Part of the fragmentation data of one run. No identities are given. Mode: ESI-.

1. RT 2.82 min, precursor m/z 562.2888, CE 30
idx	mz	Abundance [%]
1	140.013	11
2	143.073	6
3	312.114	29
4	436.275	39
5	437.289	100
6	524.252	27
7	524.279	32
8	526.008	16
9	526.256	99

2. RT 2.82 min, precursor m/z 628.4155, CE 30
idx	mz	Abundance [%]
1	73.031	1
2	146.865	4
3	218.108	15
4	236.111	8
5	303.984	12
6	365.316	45
7	365.333	13
8	409.308	100
9	576.205	8
10	628.414	78

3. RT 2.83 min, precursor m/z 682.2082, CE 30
idx	mz	Abundance [%]
1	144.867	5
2	365.312	7
3	366.316	7
4	409.321	51
5	410.298	31
6	411.314	38
7	518.189	6
8	546.133	6
9	546.187	24
10	578.210	55
11	590.160	61
12	590.182	9
13	622.181	41
14	628.418	32
15	630.429	100
16	682.204	30

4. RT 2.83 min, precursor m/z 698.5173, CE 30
idx	mz	Abundance [%]
1	520.967	1
2	648.423	5
3	698.522	100

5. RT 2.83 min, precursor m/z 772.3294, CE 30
idx	mz	Abundance [%]
1	92.928	4
2	128.892	16
3	210.844	9
4	611.185	15
5	686.373	100
6	691.369	22
7	722.352	30
8	734.349	11
9	736.189	25

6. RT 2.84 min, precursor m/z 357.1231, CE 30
idx	mz	Abundance [%]
1	41.016	25
2	41.999	45
3	43.001	5
4	87.973	11
5	105.045	48
6	105.053	8
7	126.942	9
8	140.976	18
9	142.970	28
10	155.088	34
11	197.961	33
12	208.116	84
13	208.130	34
14	258.920	100
15	284.931	39
16	302.928	81

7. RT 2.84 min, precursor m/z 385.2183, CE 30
idx	mz	Abundance [%]
1	59.019	39
2	99.006	25
3	124.041	28
4	140.972	91
5	156.059	96
6	171.066	100
7	224.006	76

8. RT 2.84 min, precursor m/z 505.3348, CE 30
idx	mz	Abundance [%]
1	78.960	2
2	152.996	4
3	267.266	3
4	403.256	9
5	505.331	100

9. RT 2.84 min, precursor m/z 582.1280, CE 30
idx	mz	Abundance [%]
1	57.975	22
2	120.007	4
3	124.043	98
4	129.013	73
5	132.884	4
6	158.027	91
7	173.002	100
8	184.036	21
9	206.989	34
10	283.070	33
11	283.260	13
12	337.127	29
13	408.109	59
14	408.126	43
15	464.319	67
16	495.156	9
17	508.340	92

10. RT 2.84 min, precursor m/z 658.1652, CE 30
idx	mz	Abundance [%]
1	140.013	3
2	518.166	2
3	518.183	2
4	519.183	4
5	520.183	6
6	546.163	21
7	546.197	4
8	548.156	2
9	548.202	7
10	578.172	10
11	578.205	22
12	590.163	29
13	622.185	29
14	622.218	3
15	658.166	100

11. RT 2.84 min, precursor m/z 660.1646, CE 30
idx	mz	Abundance [%]
1	518.216	1
2	520.186	1
3	521.155	4
4	522.182	3
5	546.161	7
6	546.187	2
7	548.166	10
8	563.155	3
9	578.201	5
10	580.200	18
11	580.231	1
12	590.154	13
13	590.198	2
14	592.167	22
15	622.190	18
16	622.255	5
17	624.087	2
18	624.196	2
19	658.177	5
20	658.490	3
21	660.165	100

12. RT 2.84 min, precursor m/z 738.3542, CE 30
idx	mz	Abundance [%]
1	94.923	2
2	463.348	17
3	488.228	3
4	510.256	3
5	540.271	12
6	596.319	8
7	614.317	4
8	688.393	9
9	688.435	100

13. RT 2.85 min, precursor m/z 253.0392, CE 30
idx	mz	Abundance [%]
1	43.000	2
2	180.945	21
3	198.954	100

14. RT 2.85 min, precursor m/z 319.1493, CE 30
idx	mz	Abundance [%]
1	41.998	100

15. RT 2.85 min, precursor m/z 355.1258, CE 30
idx	mz	Abundance [%]
1	41.997	52
2	45.001	16
3	72.941	5
4	87.975	11
5	105.046	36
6	112.031	24
7	112.089	12
8	140.975	51
9	142.977	7
10	153.960	14
11	155.099	14
12	197.949	57
13	208.123	100

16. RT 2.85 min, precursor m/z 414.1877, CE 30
idx	mz	Abundance [%]
1	189.118	100
2	189.132	50
3	370.194	47

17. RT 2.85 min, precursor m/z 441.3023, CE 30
idx	mz	Abundance [%]
1	116.067	47
2	116.073	71
3	129.104	100

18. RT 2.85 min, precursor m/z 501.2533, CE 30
idx	mz	Abundance [%]
1	99.019	29
2	118.052	8
3	127.017	66
4	169.097	28
5	186.125	50
6	197.092	46
7	212.110	43
8	213.088	96
9	283.235	37
10	322.176	39
11	327.223	13
12	339.206	34
13	383.183	100
14	383.213	43
15	411.202	59
16	457.230	70
17	457.239	78
18	501.249	90

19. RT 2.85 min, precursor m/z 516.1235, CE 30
idx	mz	Abundance [%]
1	70.031	1
2	140.977	2
3	141.020	1
4	142.974	4
5	148.005	10
6	170.047	2
7	195.973	4
8	197.971	1
9	198.042	1
10	230.073	2
11	246.982	2
12	248.979	5
13	301.979	3
14	308.085	3
15	377.241	3
16	407.997	2
17	464.299	5
18	466.328	100
19	466.372	2

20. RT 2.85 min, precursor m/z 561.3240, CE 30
idx	mz	Abundance [%]
1	78.957	6
2	198.956	7
3	284.260	19
4	436.280	100
5	509.344	43
6	515.275	4
7	515.298	4
8	525.231	14
9	525.321	7

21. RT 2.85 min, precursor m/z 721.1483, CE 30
idx	mz	Abundance [%]
1	130.886	1
2	598.176	2
3	626.155	6
4	641.171	17
5	670.147	9
6	671.143	18
7	685.167	100

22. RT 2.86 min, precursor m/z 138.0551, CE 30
idx	mz	Abundance [%]
1	108.022	100

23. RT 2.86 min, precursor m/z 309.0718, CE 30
idx	mz	Abundance [%]
1	41.998	4
2	99.020	27
3	130.087	27
4	134.060	23
5	140.071	5
6	142.014	20
7	144.045	20
8	146.022	5
9	147.032	38
10	153.102	51
11	155.083	11
12	160.037	17
13	162.057	62
14	169.097	45
15	188.036	15
16	197.091	25
17	213.084	100

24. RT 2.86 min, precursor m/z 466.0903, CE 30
idx	mz	Abundance [%]
1	72.944	4
2	78.960	3
3	94.029	7
4	112.039	15
5	123.987	15
6	130.087	2
7	140.011	12
8	150.000	4
9	168.010	9
10	180.021	7
11	195.025	14
12	195.961	10
13	219.025	23
14	219.077	15
15	250.968	5
16	252.979	8
17	267.257	6
18	275.042	19
19	279.103	23
20	343.238	24
21	400.244	65
22	430.254	100
23	430.282	4
24	436.295	36

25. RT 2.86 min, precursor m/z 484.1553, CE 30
idx	mz	Abundance [%]
1	174.030	71
2	194.045	7
3	200.010	17
4	220.072	79
5	247.071	19
6	264.061	100
7	270.157	4
8	309.121	22
9	321.997	13
10	447.852	16

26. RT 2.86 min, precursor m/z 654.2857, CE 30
idx	mz	Abundance [%]
1	92.928	75
2	130.890	16
3	144.870	5
4	566.288	14
5	604.298	56
6	618.154	21
7	618.198	100

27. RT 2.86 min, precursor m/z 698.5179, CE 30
idx	mz	Abundance [%]
1	130.887	2
2	698.525	100

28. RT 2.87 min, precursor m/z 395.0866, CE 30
idx	mz	Abundance [%]
1	97.030	81
2	125.028	46
3	130.084	71
4	147.047	100

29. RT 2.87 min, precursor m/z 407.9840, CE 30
idx	mz	Abundance [%]
1	70.944	30
2	140.975	71
3	142.981	57
4	193.981	100
5	195.971	67

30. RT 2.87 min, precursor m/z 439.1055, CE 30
idx	mz	Abundance [%]
1	439.299	100

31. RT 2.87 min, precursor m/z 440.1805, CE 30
idx	mz	Abundance [%]
1	164.069	100

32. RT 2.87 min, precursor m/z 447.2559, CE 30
idx	mz	Abundance [%]
1	125.950	11
2	182.043	27
3	220.959	15
4	411.049	100

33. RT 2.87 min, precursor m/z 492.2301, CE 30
idx	mz	Abundance [%]
1	59.015	18
2	65.998	15
3	78.956	11
4	140.012	21
5	156.108	7
6	195.974	50
7	196.040	50
8	210.075	17
9	210.145	100
10	239.057	37
11	270.122	10
12	270.131	30
13	277.158	60
14	295.301	10
15	431.291	37
16	438.147	13
17	456.239	13

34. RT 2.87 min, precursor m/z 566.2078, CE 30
idx	mz	Abundance [%]
1	224.061	12
2	349.272	40
3	492.318	18
4	492.348	100

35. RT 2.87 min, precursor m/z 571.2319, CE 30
idx	mz	Abundance [%]
1	87.975	7
2	301.216	28
3	302.220	100
4	354.987	14
5	519.361	25
6	521.319	25
7	521.360	53
8	535.254	50

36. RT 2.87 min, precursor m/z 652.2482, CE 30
idx	mz	Abundance [%]
1	128.895	100
2	215.125	58
3	566.291	54
4	616.163	71
5	616.182	28
6	634.378	43

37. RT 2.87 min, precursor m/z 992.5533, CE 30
idx	mz	Abundance [%]
1	992.562	100
2	992.682	1

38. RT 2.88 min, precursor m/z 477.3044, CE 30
idx	mz	Abundance [%]
1	130.088	4
2	153.002	5
3	213.089	1
4	227.065	1
5	237.064	5
6	239.234	3
7	239.246	6
8	393.227	7
9	411.181	4
10	441.283	4
11	441.306	19
12	477.306	100

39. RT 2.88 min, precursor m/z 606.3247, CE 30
idx	mz	Abundance [%]
1	242.076	2
2	301.219	7
3	327.221	1
4	329.241	7
5	329.250	4
6	331.262	100
7	508.357	2
8	520.331	8
9	530.194	14
10	554.318	28
11	556.334	93

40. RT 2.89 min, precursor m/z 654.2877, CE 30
idx	mz	Abundance [%]
1	92.928	100
2	130.890	13
3	546.323	18
4	604.304	4
5	604.354	8
6	616.168	16
7	618.177	88
8	620.169	4

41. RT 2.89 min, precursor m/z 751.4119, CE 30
idx	mz	Abundance [%]
1	692.451	3
2	692.479	2
3	715.435	100
4	715.505	3
5	751.415	47

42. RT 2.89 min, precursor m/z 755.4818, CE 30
idx	mz	Abundance [%]
1	199.950	1
2	614.455	100
3	715.417	5
4	717.421	2
5	717.442	16
6	719.442	5
7	719.499	8
8	755.492	10

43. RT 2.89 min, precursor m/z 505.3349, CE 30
idx	mz	Abundance [%]
1	152.995	2
2	237.062	2
3	237.073	2
4	267.267	3
5	403.247	1
6	403.265	3
7	421.263	3
8	492.351	4
9	503.725	3
10	505.338	100

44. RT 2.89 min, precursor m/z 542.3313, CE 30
idx	mz	Abundance [%]
1	168.045	1
2	224.074	3
3	267.278	1
4	490.319	3
5	492.344	100
6	492.416	3

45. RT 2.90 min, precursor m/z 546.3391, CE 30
idx	mz	Abundance [%]
1	72.993	2
2	73.029	3
3	129.021	1
4	133.102	1
5	163.144	1
6	191.172	2
7	213.930	1
8	218.098	20
9	229.192	8
10	236.113	11
11	249.179	3
12	277.207	2
13	283.242	30
14	327.230	100
15	492.337	3
16	494.343	8
17	494.362	16
18	510.191	3
19	510.218	1
20	546.343	20

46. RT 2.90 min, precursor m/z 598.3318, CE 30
idx	mz	Abundance [%]
1	218.101	12
2	229.194	2
3	236.111	3
4	283.241	26
5	284.250	1
6	285.247	1
7	327.231	100
8	328.231	8
9	329.244	17
10	501.278	4
11	546.343	78
12	548.347	17

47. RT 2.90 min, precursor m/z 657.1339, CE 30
idx	mz	Abundance [%]
1	94.923	2
2	519.167	4
3	545.140	11
4	546.154	16
5	547.156	27
6	562.148	7
7	577.171	15
8	598.116	2
9	621.163	39
10	657.138	100

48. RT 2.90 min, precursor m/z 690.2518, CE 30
idx	mz	Abundance [%]
1	128.891	19
2	547.147	1
3	595.194	2
4	595.230	2
5	604.290	100
6	604.334	1
7	640.219	3
8	640.259	7
9	640.282	2
10	657.122	3
11	657.493	28
12	657.531	2
13	690.243	1

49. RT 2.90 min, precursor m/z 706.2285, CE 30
idx	mz	Abundance [%]
1	144.868	100
2	235.992	1
3	236.007	1
4	310.030	7
5	437.138	3
6	475.177	8
7	535.253	10
8	581.306	4
9	620.214	6
10	620.270	54
11	656.228	55
12	656.254	32

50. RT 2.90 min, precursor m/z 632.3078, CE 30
idx	mz	Abundance [%]
1	218.101	3
2	283.241	5
3	327.230	42
4	501.288	4
5	546.341	100
6	546.395	1
7	596.326	3

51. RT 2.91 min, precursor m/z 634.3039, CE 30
idx	mz	Abundance [%]
1	218.101	2
2	283.237	5
3	327.229	41
4	329.242	2
5	501.287	4
6	546.340	100
7	548.346	9
8	598.336	1

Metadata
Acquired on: ABI Sciex 6600 TripleTOF
Run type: pooled QC
Method: HILIC, negative mode
Run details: sample source: holobiont; material: Holobiont; chromatography: HILIC; ACQUITY UPLC BEH Amide (100 x 2.1mm,1.7um)
Title: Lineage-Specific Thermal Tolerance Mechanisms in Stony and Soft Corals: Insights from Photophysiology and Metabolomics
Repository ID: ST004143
